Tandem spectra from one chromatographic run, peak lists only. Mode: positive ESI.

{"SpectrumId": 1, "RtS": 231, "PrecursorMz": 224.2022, "ions": [[101.9502, 71], [115.9463, 20], [119.1244, 18], [119.9578, 21], [139.1115, 20], [141.9569, 19], [152.1421, 23], [162.9646, 22], [222.1855, 47], [224.2011, 100]]}

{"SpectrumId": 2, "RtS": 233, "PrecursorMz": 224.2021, "ions": [[101.9515, 13], [111.0970, 9], [119.1200, 8], [141.1140, 7], [194.1612, 9], [194.9663, 8], [208.2049, 18], [210.1849, 18], [215.2004, 13], [224.2011, 100]]}

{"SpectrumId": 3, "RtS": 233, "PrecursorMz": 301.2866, "ions": [[95.0849, 10], [97.0728, 9], [98.0944, 11], [136.9441, 11], [142.1570, 11], [155.0574, 9], [180.1476, 9], [194.9995, 10], [210.2218, 100], [211.2243, 21]]}

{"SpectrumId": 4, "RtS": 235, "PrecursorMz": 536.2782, "ions": [[107.0524, 17], [141.0501, 24], [185.0406, 17], [202.0642, 100], [203.0626, 23], [204.0629, 21], [372.9738, 15], [374.2433, 16], [383.2636, 15], [430.1335, 15]]}

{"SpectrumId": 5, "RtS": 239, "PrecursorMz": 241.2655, "ions": [[96.0812, 23], [98.1008, 19], [102.9475, 18], [141.0502, 17], [159.9352, 18], [163.0281, 20], [166.0740, 27], [189.0595, 17], [224.2379, 100], [225.2421, 41]]}

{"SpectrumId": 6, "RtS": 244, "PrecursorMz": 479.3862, "ions": [[178.0276, 9], [227.1842, 9], [253.1245, 13], [296.1103, 9], [343.1915, 14], [415.3906, 10], [443.3628, 12], [461.3770, 46], [462.3875, 16], [479.3848, 100]]}

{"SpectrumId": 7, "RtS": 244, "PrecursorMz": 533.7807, "ions": [[121.0587, 21], [161.1378, 21], [197.0418, 21], [202.0661, 100], [302.1498, 66], [334.8916, 21], [369.2166, 22], [508.5243, 21], [511.0271, 21], [518.2703, 53]]}

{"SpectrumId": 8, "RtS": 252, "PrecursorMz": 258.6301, "ions": [[94.0494, 66], [115.9718, 100], [127.0326, 63], [128.0387, 70], [139.0363, 77], [185.0958, 76], [207.0551, 86], [222.1488, 80], [237.0804, 65], [248.0741, 63]]}

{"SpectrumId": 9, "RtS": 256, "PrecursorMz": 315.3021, "ions": [[104.9071, 4], [170.1866, 18], [171.1980, 6], [175.1078, 4], [184.2033, 4], [224.2397, 11], [238.2529, 100], [239.2535, 19], [240.2571, 8], [255.2802, 9]]}

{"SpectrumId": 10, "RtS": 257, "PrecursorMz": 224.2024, "ions": [[101.9481, 6], [126.1271, 3], [135.1148, 3], [206.1905, 4], [208.2062, 10], [209.2093, 3], [210.1836, 8], [215.1964, 9], [222.1854, 4], [224.2010, 100]]}

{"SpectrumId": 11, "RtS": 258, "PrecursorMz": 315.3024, "ions": [[95.0625, 24], [108.0656, 18], [166.8744, 15], [170.1836, 18], [189.9959, 23], [238.2514, 100], [239.2524, 31], [240.2543, 17], [250.1250, 16], [255.2658, 20]]}

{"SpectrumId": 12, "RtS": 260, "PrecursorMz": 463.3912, "ions": [[127.0355, 19], [135.0432, 20], [199.0441, 20], [262.8961, 23], [344.3830, 21], [391.2327, 19], [446.3864, 31], [461.2740, 23], [461.4063, 25], [463.3924, 100]]}

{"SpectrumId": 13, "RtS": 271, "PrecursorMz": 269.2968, "ions": [[94.0669, 20], [98.0958, 22], [105.0724, 21], [107.0523, 21], [134.9462, 17], [159.0804, 18], [168.9429, 21], [202.9464, 19], [252.2684, 100], [253.2726, 54]]}

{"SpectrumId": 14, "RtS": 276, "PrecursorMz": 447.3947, "ions": [[107.9622, 18], [183.0761, 20], [202.0626, 17], [248.0616, 17], [294.8853, 16], [308.9131, 16], [325.0656, 21], [429.3889, 17], [430.3889, 21], [447.4004, 100]]}

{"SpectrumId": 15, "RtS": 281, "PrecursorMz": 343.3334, "ions": [[184.2074, 14], [252.2694, 100], [253.2702, 15], [255.0470, 4], [263.1019, 5], [266.1300, 5], [269.2935, 5], [270.3038, 7], [281.1002, 4], [293.1181, 5]]}

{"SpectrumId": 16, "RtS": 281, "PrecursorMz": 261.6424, "ions": [[105.0745, 96], [147.1176, 88], [150.9660, 80], [158.0755, 91], [173.0024, 92], [177.7861, 85], [185.0744, 87], [230.1154, 100], [231.1397, 87], [235.1206, 92]]}

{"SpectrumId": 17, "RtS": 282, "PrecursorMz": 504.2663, "ions": [[168.0775, 4], [237.0900, 4], [332.0644, 5], [380.0949, 4], [467.2050, 4], [468.7592, 4], [471.2443, 4], [486.2551, 6], [487.2615, 6], [504.2631, 100]]}

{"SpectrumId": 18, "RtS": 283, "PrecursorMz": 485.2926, "ions": [[137.0583, 20], [146.1031, 20], [343.0885, 19], [350.9404, 22], [412.2849, 100], [413.2870, 41], [430.2956, 23], [431.2907, 40], [448.3152, 39], [470.2822, 30]]}

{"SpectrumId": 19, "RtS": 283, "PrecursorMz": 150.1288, "ions": [[92.0626, 4], [93.0717, 5], [104.0469, 4], [108.0790, 4], [120.0830, 16], [124.0729, 5], [134.0965, 32], [135.1044, 100], [136.1071, 8], [150.1287, 21]]}

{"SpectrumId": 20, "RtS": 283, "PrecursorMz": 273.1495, "ions": [[107.0841, 100], [181.0999, 44], [188.1028, 77], [201.1135, 49], [204.1226, 41], [221.1004, 44], [222.1356, 71], [243.7211, 43], [244.1341, 55], [253.1329, 72]]}

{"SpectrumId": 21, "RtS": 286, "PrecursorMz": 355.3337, "ions": [[124.1083, 19], [134.9185, 13], [155.0499, 13], [157.0836, 13], [165.0799, 14], [172.1474, 17], [210.2214, 15], [263.1449, 15], [278.2822, 100], [338.3055, 15]]}

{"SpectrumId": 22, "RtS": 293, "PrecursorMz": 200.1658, "ions": [[115.0536, 28], [137.0674, 19], [140.9582, 17], [142.0650, 30], [143.0590, 17], [156.9637, 18], [161.0037, 17], [170.0594, 100], [176.9805, 18], [181.9978, 16]]}

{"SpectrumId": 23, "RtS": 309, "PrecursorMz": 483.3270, "ions": [[112.1102, 7], [135.0015, 8], [162.1282, 11], [165.1257, 9], [232.1330, 18], [233.1313, 7], [365.2415, 8], [408.2878, 11], [413.6597, 7], [483.3220, 100]]}

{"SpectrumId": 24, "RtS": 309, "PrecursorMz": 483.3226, "ions": [[141.0169, 12], [232.1335, 17], [329.8915, 10], [365.2442, 13], [408.3038, 11], [410.2952, 10], [423.1899, 10], [480.1635, 10], [481.2587, 11], [483.3181, 100]]}

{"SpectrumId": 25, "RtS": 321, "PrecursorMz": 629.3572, "ions": [[104.1070, 16], [123.0838, 17], [144.9362, 16], [184.0737, 100], [220.9344, 18], [252.1816, 14], [398.8392, 18], [522.3222, 14], [524.9317, 15], [569.9639, 14]]}

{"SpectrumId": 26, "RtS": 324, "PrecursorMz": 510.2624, "ions": [[110.1071, 13], [124.9980, 14], [134.1062, 14], [158.0706, 17], [184.0745, 100], [316.2852, 14], [351.1613, 28], [352.1652, 14], [462.8493, 13], [508.2603, 19]]}

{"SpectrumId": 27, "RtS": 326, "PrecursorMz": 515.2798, "ions": [[97.1006, 20], [104.1052, 19], [139.0159, 100], [184.0734, 22], [199.2066, 32], [201.0347, 39], [203.0268, 19], [254.1954, 20], [283.2291, 36], [479.2654, 21]]}

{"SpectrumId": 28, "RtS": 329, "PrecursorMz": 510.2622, "ions": [[104.1051, 18], [125.0010, 14], [155.0100, 13], [174.0927, 19], [184.0720, 100], [261.1081, 13], [286.1810, 16], [394.3840, 15], [399.6779, 17], [508.2714, 23]]}

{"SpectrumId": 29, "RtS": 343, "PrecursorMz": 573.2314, "ions": [[113.0965, 15], [189.0727, 12], [204.9613, 13], [249.9773, 15], [327.1429, 13], [341.2068, 13], [345.0148, 13], [358.1157, 12], [418.2506, 12], [573.2321, 100]]}

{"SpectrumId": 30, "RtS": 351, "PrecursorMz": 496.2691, "ions": [[104.1070, 34], [156.0180, 8], [170.0883, 7], [184.0743, 100], [185.0800, 16], [311.2575, 47], [312.2609, 16], [324.2549, 20], [337.0587, 8], [494.3590, 11]]}

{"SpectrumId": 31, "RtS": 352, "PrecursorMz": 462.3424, "ions": [[104.1069, 86], [132.1000, 38], [175.1080, 16], [194.0335, 16], [279.1417, 17], [294.1239, 15], [308.0255, 15], [361.1806, 15], [433.1765, 16], [462.3422, 100]]}

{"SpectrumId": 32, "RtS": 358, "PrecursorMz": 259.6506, "ions": [[104.1078, 92], [140.0331, 26], [153.0491, 26], [184.0744, 100], [192.9643, 41], [210.9670, 30], [236.9847, 36], [240.0308, 46], [240.2677, 27], [254.9937, 38]]}

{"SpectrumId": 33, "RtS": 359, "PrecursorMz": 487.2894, "ions": [[104.1075, 27], [109.1006, 14], [132.1015, 13], [139.0082, 13], [176.9983, 13], [185.0781, 14], [215.1337, 14], [244.1404, 15], [427.3434, 15], [487.2911, 100]]}

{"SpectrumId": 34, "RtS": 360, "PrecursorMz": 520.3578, "ions": [[144.0975, 15], [146.9799, 9], [184.0759, 38], [236.1519, 34], [237.1552, 8], [270.9139, 9], [312.2487, 8], [459.2481, 23], [477.3161, 10], [520.3622, 100]]}

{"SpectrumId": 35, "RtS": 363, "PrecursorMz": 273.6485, "ions": [[104.1076, 52], [112.9907, 34], [125.0000, 34], [149.0306, 30], [180.9584, 50], [184.0751, 100], [191.0270, 34], [198.9700, 39], [240.1011, 41], [264.0560, 38]]}

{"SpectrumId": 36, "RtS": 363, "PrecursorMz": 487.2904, "ions": [[98.9860, 4], [119.0200, 5], [182.0571, 4], [256.0553, 4], [294.2775, 4], [313.2702, 10], [336.8976, 4], [341.1740, 4], [431.2461, 5], [487.2872, 100]]}

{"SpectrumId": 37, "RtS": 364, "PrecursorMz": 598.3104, "ions": [[104.1047, 11], [146.9833, 24], [147.9974, 10], [325.2749, 29], [471.2456, 100], [507.2340, 16], [508.2490, 12], [530.2482, 13], [530.3207, 43], [531.3246, 19]]}

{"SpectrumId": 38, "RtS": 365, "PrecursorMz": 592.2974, "ions": [[104.1067, 98], [240.0945, 31], [487.2005, 25], [489.2344, 25], [490.2505, 20], [491.2603, 24], [531.2517, 100], [532.2531, 42], [546.2859, 29], [566.3163, 19]]}

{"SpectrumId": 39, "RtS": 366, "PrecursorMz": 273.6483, "ions": [[104.1059, 66], [105.1029, 57], [116.0146, 75], [130.9988, 95], [143.9912, 67], [163.0201, 60], [192.9550, 88], [213.0020, 100], [224.0213, 61], [240.1064, 100]]}

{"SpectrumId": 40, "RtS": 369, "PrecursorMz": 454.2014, "ions": [[104.1096, 17], [127.0362, 17], [181.0860, 18], [184.0696, 43], [192.8872, 18], [258.1067, 17], [313.2755, 36], [314.2983, 18], [400.1794, 17], [454.1963, 100]]}

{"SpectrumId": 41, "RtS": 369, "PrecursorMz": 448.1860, "ions": [[199.9632, 17], [235.9876, 20], [253.9987, 20], [325.0761, 18], [392.1107, 18], [420.1532, 16], [424.2096, 23], [431.1789, 17], [432.1523, 16], [448.1822, 100]]}

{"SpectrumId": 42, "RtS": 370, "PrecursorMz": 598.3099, "ions": [[104.1077, 26], [165.1436, 16], [391.2838, 17], [414.2769, 25], [449.1986, 19], [471.2488, 100], [472.2527, 48], [530.3241, 64], [531.3136, 41], [541.2291, 18]]}

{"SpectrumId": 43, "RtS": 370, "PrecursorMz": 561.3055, "ions": [[104.1076, 97], [132.1000, 25], [184.0767, 100], [195.0409, 15], [289.1543, 18], [379.1985, 23], [421.2146, 15], [448.1862, 15], [471.2439, 31], [561.3051, 87]]}

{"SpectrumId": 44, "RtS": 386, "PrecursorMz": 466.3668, "ions": [[125.0968, 13], [150.0674, 21], [168.0786, 100], [182.0570, 16], [273.9061, 12], [296.0622, 12], [327.2847, 25], [448.3545, 13], [449.3559, 18], [466.3685, 23]]}

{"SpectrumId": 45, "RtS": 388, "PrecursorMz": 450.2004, "ions": [[164.9774, 4], [179.1443, 4], [184.0845, 4], [194.0832, 5], [227.1300, 4], [334.0795, 4], [340.0867, 4], [389.2747, 4], [432.1867, 9], [450.1980, 100]]}

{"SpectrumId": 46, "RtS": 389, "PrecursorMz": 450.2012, "ions": [[235.9907, 8], [236.9976, 13], [260.0352, 13], [335.2263, 8], [390.2294, 8], [404.1649, 9], [405.3195, 9], [432.1930, 17], [433.1966, 14], [450.1975, 100]]}

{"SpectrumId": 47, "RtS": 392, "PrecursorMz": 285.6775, "ions": [[104.1067, 85], [112.9918, 50], [131.0003, 54], [162.9434, 77], [180.9529, 78], [184.0703, 100], [210.9668, 54], [228.9801, 48], [271.0806, 40], [277.1718, 57]]}

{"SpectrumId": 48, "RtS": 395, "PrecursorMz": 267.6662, "ions": [[104.1070, 100], [112.9921, 100], [131.0006, 51], [136.9311, 70], [162.9454, 81], [180.9550, 34], [184.0716, 76], [192.9575, 45], [210.9648, 73], [228.9774, 43]]}

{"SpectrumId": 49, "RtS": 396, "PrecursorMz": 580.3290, "ions": [[104.1071, 100], [119.0834, 18], [151.0763, 21], [165.0929, 20], [203.1429, 18], [221.1515, 18], [459.2844, 20], [475.2416, 21], [489.3369, 19], [490.3279, 30]]}

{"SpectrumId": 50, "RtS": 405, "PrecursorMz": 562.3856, "ions": [[104.1078, 57], [135.0827, 14], [158.9552, 14], [184.0731, 27], [246.1567, 15], [282.9051, 15], [500.2692, 15], [503.3096, 100], [504.3156, 37], [533.3096, 15]]}

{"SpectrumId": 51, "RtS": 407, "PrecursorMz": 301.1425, "ions": [[105.0705, 50], [112.9913, 98], [124.9990, 44], [136.9312, 69], [149.0107, 55], [162.9482, 68], [180.9601, 100], [184.0771, 69], [256.9257, 49], [261.0380, 64]]}

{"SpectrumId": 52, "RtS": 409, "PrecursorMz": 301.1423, "ions": [[104.1067, 68], [112.9918, 29], [124.9035, 18], [124.9983, 31], [136.9326, 35], [162.9532, 25], [163.0194, 28], [184.0769, 100], [192.9578, 21], [210.9651, 34]]}

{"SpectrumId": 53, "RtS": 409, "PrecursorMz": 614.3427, "ions": [[93.8895, 21], [104.1088, 69], [401.2341, 24], [473.2937, 36], [485.2988, 47], [487.2722, 100], [488.2741, 21], [544.3821, 31], [546.3471, 49], [547.2571, 20]]}

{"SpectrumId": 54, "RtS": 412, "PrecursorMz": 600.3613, "ions": [[104.1049, 79], [231.1850, 25], [262.9219, 30], [268.0974, 20], [473.2987, 100], [474.3128, 31], [483.1815, 21], [532.3784, 79], [533.3781, 67], [550.1038, 23]]}

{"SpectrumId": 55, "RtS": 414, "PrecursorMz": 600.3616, "ions": [[104.1075, 32], [119.0850, 19], [184.0737, 29], [196.1682, 18], [234.1569, 20], [300.1062, 19], [354.8953, 17], [473.2989, 100], [474.3038, 44], [532.3708, 58]]}

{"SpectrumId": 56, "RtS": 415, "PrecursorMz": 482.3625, "ions": [[104.1068, 100], [125.0056, 16], [177.0094, 18], [184.0766, 85], [230.9191, 18], [262.9189, 17], [280.2701, 20], [473.2984, 21], [480.3690, 16], [482.3567, 21]]}

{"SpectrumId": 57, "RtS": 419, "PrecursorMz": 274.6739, "ions": [[104.1059, 54], [112.9915, 69], [131.0311, 26], [162.9495, 53], [172.9528, 31], [180.9554, 22], [184.0739, 100], [193.9700, 22], [208.0058, 25], [210.9674, 30]]}

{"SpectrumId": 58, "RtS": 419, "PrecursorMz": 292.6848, "ions": [[104.1060, 100], [112.9912, 54], [154.9425, 32], [162.9443, 25], [184.0753, 39], [192.9585, 42], [198.9688, 45], [210.9692, 66], [254.9963, 33], [275.1705, 38]]}

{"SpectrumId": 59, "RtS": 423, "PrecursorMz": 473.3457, "ions": [[116.1132, 13], [141.0499, 13], [155.0571, 13], [180.1125, 11], [209.1248, 11], [249.9268, 12], [283.6884, 17], [421.2758, 11], [471.2736, 13], [473.3410, 100]]}

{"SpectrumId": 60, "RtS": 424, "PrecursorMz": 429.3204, "ions": [[90.9790, 7], [137.0929, 10], [158.9662, 11], [178.9577, 14], [224.0301, 8], [226.9478, 15], [311.2818, 11], [342.8811, 8], [397.2781, 10], [429.3159, 100]]}

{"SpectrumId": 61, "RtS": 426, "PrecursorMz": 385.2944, "ions": [[119.0153, 9], [145.0988, 7], [207.1034, 9], [240.9351, 8], [262.9408, 10], [282.3153, 9], [301.0960, 10], [324.3231, 7], [329.1034, 8], [385.2916, 100]]}

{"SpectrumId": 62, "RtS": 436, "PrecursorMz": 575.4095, "ions": [[104.1068, 33], [146.9817, 26], [158.9624, 15], [179.0007, 17], [369.3273, 26], [369.3632, 17], [385.1827, 17], [459.3614, 14], [515.3083, 27], [575.4088, 100]]}

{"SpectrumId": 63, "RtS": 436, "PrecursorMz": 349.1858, "ions": [[173.0808, 15], [234.0353, 12], [238.8704, 9], [267.2445, 18], [279.2480, 5], [319.2328, 14], [349.1826, 100]]}

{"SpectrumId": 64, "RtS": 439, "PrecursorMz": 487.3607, "ions": [[105.0701, 9], [218.9506, 9], [237.9849, 7], [297.2442, 9], [305.1708, 8], [349.2264, 7], [357.1780, 8], [364.7932, 9], [485.1909, 9], [487.3599, 100]]}

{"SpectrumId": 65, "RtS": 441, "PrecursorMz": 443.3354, "ions": [[111.0401, 14], [132.0052, 14], [135.0778, 14], [258.9162, 15], [303.0713, 13], [325.2663, 15], [332.1796, 14], [349.1485, 14], [382.3788, 15], [443.3352, 100]]}

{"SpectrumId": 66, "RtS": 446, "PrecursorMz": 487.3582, "ions": [[173.0807, 10], [200.9579, 17], [227.1270, 12], [269.9612, 11], [277.1433, 14], [368.9256, 12], [419.1708, 12], [425.2762, 13], [445.9938, 13], [487.3588, 100]]}

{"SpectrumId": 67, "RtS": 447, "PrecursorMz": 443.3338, "ions": [[133.0983, 8], [168.9350, 11], [191.0647, 9], [222.0984, 8], [289.2124, 8], [311.2084, 9], [311.8653, 12], [341.1811, 9], [409.2759, 12], [443.3329, 100]]}

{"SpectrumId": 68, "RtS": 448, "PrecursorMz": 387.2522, "ions": [[191.0785, 9], [211.0674, 19], [223.0665, 12], [229.1652, 9], [286.1071, 9], [323.1703, 10], [341.1814, 100], [342.1807, 42], [359.1838, 29], [387.2561, 20]]}

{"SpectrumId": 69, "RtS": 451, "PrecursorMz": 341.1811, "ions": [[97.9649, 21], [105.0007, 31], [111.9890, 22], [167.0342, 20], [193.0620, 19], [223.0548, 19], [224.0704, 30], [231.0735, 20], [241.0719, 34], [341.1798, 100]]}

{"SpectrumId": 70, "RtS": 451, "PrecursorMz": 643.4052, "ions": [[285.2296, 15], [311.2897, 18], [325.2001, 16], [341.1792, 100], [342.1826, 26], [343.1861, 18], [347.1739, 17], [370.9014, 15], [374.3204, 21], [515.3239, 15]]}

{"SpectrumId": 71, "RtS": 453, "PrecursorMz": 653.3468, "ions": [[220.1247, 19], [269.0141, 24], [273.1822, 19], [289.1552, 21], [575.3100, 27], [576.3224, 19], [576.9270, 20], [593.3187, 53], [635.3336, 46], [653.3419, 100]]}

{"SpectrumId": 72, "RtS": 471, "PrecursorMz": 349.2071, "ions": [[107.9666, 48], [136.0165, 78], [285.1793, 70], [329.1876, 100], [345.4148, 72], [346.9033, 74], [347.1814, 100], [347.3520, 70]]}

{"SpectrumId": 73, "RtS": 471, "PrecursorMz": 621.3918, "ions": [[236.1808, 16], [349.2063, 100], [385.2026, 16], [466.1991, 15], [467.2908, 24], [473.2988, 17], [529.3142, 16], [559.3858, 16], [619.3919, 18], [621.3986, 54]]}

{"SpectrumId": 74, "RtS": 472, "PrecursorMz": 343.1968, "ions": [[95.0169, 11], [105.0000, 19], [105.0662, 12], [110.9760, 11], [183.0315, 21], [193.0539, 15], [206.0568, 14], [209.0961, 12], [223.0781, 11], [343.1944, 100]]}

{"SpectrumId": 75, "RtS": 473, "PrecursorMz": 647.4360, "ions": [[327.2145, 8], [343.1944, 100], [343.2451, 3], [344.1967, 28], [345.2018, 6], [349.2085, 2], [361.2036, 22], [362.2084, 10], [363.2177, 3], [365.1923, 3]]}

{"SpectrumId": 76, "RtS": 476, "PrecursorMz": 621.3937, "ions": [[95.0887, 13], [171.0705, 12], [184.0737, 21], [200.9523, 13], [288.9213, 13], [343.1965, 14], [349.2111, 33], [428.8995, 14], [563.3510, 35], [621.3891, 100]]}

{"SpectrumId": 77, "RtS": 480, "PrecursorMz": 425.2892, "ions": [[95.0888, 17], [98.0300, 17], [109.0985, 18], [203.1449, 16], [222.9269, 13], [235.1388, 18], [295.1830, 15], [315.1109, 18], [423.1944, 19], [425.2872, 100]]}

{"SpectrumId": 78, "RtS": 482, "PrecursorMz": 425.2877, "ions": [[113.0007, 14], [140.0756, 15], [193.0838, 17], [227.1782, 16], [238.9505, 14], [264.8781, 16], [301.1331, 17], [313.2061, 20], [423.1820, 20], [425.2879, 100]]}

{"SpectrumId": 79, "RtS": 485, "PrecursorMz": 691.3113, "ions": [[217.9372, 12], [247.0701, 10], [332.9109, 10], [337.2424, 11], [349.2155, 14], [357.1464, 13], [432.1226, 12], [450.2131, 10], [646.4149, 13], [691.3110, 100]]}

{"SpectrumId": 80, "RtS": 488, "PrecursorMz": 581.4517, "ions": [[104.1064, 21], [163.0076, 10], [184.0769, 36], [259.1153, 10], [284.1985, 10], [313.2105, 100], [314.2168, 27], [515.3541, 10], [541.1279, 10], [578.4446, 10]]}

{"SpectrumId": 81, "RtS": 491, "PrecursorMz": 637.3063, "ions": [[226.9492, 31], [237.1596, 11], [246.9620, 12], [363.2225, 16], [393.0939, 18], [525.1756, 31], [581.2405, 100], [582.2402, 37], [583.2409, 17], [637.3043, 36]]}

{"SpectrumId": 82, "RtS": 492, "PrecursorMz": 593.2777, "ions": [[94.0648, 14], [133.1005, 12], [154.0625, 11], [189.0562, 12], [421.9010, 11], [432.3313, 15], [443.2450, 12], [590.2045, 14], [590.3737, 11], [593.2737, 100]]}

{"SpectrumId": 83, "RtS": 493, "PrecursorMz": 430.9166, "ions": [[154.9856, 16], [158.9653, 47], [159.1207, 13], [181.0915, 14], [226.9519, 100], [316.9934, 17], [319.0554, 16], [341.1891, 15], [363.2282, 81], [415.2814, 17]]}

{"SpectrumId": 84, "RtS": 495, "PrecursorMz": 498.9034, "ions": [[158.9654, 63], [181.0784, 13], [226.9522, 100], [294.9301, 15], [301.2178, 14], [332.8699, 16], [363.2578, 14], [382.8352, 15], [496.8442, 14], [497.3199, 27]]}

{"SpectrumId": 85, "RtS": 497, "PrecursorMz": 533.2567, "ions": [[104.1077, 10], [459.3828, 8], [471.1834, 9], [515.2474, 63], [516.2366, 27], [517.2475, 13], [518.2425, 14], [529.1168, 10], [531.3461, 9], [533.2580, 100]]}

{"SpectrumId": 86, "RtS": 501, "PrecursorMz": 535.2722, "ions": [[262.9247, 6], [350.8884, 7], [367.9104, 7], [507.2690, 8], [515.2396, 14], [516.2467, 17], [517.2497, 6], [533.2517, 24], [533.3573, 6], [535.2692, 100]]}

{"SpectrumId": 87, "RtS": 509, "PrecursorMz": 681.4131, "ions": [[265.9673, 8], [270.9792, 7], [311.1664, 7], [312.1677, 8], [314.1784, 7], [315.3333, 8], [528.3066, 9], [603.3714, 11], [603.9327, 7], [681.4133, 100]]}

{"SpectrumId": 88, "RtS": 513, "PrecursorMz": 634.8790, "ions": [[158.9581, 15], [168.0955, 14], [184.0777, 19], [200.9469, 17], [226.9544, 100], [294.9368, 19], [333.2620, 12], [363.1804, 15], [417.2057, 13], [631.2970, 13]]}

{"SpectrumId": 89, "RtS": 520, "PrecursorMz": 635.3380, "ions": [[184.0740, 39], [200.9595, 22], [226.9533, 100], [235.1698, 17], [294.9422, 27], [449.4083, 24], [575.3257, 31], [576.3270, 29], [632.4704, 21], [635.3329, 50]]}

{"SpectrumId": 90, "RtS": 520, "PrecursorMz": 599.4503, "ions": [[139.0742, 17], [149.0990, 19], [158.9628, 28], [200.9514, 15], [235.1424, 15], [384.0477, 15], [386.2232, 16], [519.8658, 16], [587.7529, 19], [599.4506, 100]]}

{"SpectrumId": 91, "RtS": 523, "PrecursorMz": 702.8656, "ions": [[127.1193, 16], [158.9700, 20], [200.9494, 21], [226.9511, 100], [294.9406, 12], [347.1843, 14], [362.9244, 47], [430.9190, 20], [699.4946, 14], [700.4789, 14]]}

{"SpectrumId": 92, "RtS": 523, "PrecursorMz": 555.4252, "ions": [[195.0937, 21], [200.9503, 21], [221.0762, 14], [226.9454, 27], [282.8845, 16], [336.9224, 14], [381.7994, 13], [385.2291, 14], [519.4467, 16], [555.4217, 100]]}

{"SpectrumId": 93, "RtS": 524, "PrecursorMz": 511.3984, "ions": [[104.1064, 12], [158.9546, 10], [158.9721, 11], [161.0389, 13], [198.1156, 11], [242.9163, 11], [277.1728, 10], [332.8726, 13], [421.3040, 12], [511.3917, 100]]}

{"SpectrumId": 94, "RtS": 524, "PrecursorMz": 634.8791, "ions": [[104.1096, 10], [158.9631, 9], [184.0725, 27], [226.9504, 100], [227.9566, 16], [294.9382, 12], [330.9075, 9], [376.3589, 8], [615.4352, 9], [632.4656, 11]]}

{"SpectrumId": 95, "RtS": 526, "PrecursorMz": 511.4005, "ions": [[129.9827, 28], [200.9552, 11], [254.2781, 13], [264.1367, 10], [327.2221, 13], [370.1960, 13], [454.2782, 15], [465.2492, 11], [492.5623, 19], [511.3945, 100]]}

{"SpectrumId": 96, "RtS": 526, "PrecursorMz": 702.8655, "ions": [[158.9635, 31], [159.9752, 18], [226.9529, 100], [227.9548, 23], [263.1899, 15], [297.0355, 15], [362.2402, 16], [362.9223, 24], [405.1837, 15], [430.9099, 24]]}

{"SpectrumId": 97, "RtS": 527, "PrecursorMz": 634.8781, "ions": [[104.1075, 20], [158.9622, 34], [184.0722, 28], [226.9520, 100], [277.1816, 11], [362.9305, 13], [394.2428, 12], [483.2705, 14], [598.9020, 18], [632.4637, 13]]}

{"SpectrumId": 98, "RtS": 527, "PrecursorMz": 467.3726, "ions": [[129.9875, 10], [225.1284, 9], [225.1553, 8], [277.2202, 9], [381.4311, 10], [418.3085, 12], [421.9839, 8], [442.3500, 10], [443.3426, 8], [467.3710, 100]]}

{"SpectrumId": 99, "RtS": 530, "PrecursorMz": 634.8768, "ions": [[158.9692, 12], [160.9714, 12], [175.1532, 12], [184.0751, 21], [226.9530, 100], [227.9562, 25], [281.9355, 13], [294.9373, 13], [362.9230, 12], [450.3957, 12]]}

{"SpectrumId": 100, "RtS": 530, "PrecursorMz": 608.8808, "ions": [[104.1119, 7], [184.0750, 16], [200.9532, 100], [201.9585, 9], [226.9523, 12], [293.2241, 7], [310.9882, 9], [324.2024, 10], [336.9312, 13], [524.1718, 7]]}

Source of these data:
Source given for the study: Scleractinia
Instrument: maXis
Preparation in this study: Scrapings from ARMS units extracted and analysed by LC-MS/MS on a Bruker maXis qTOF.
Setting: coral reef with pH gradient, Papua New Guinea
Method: maXis qTOF LC-MS
Material: ARMS unit scrapings
Project: Papua New Guinea pH gradient ARMS
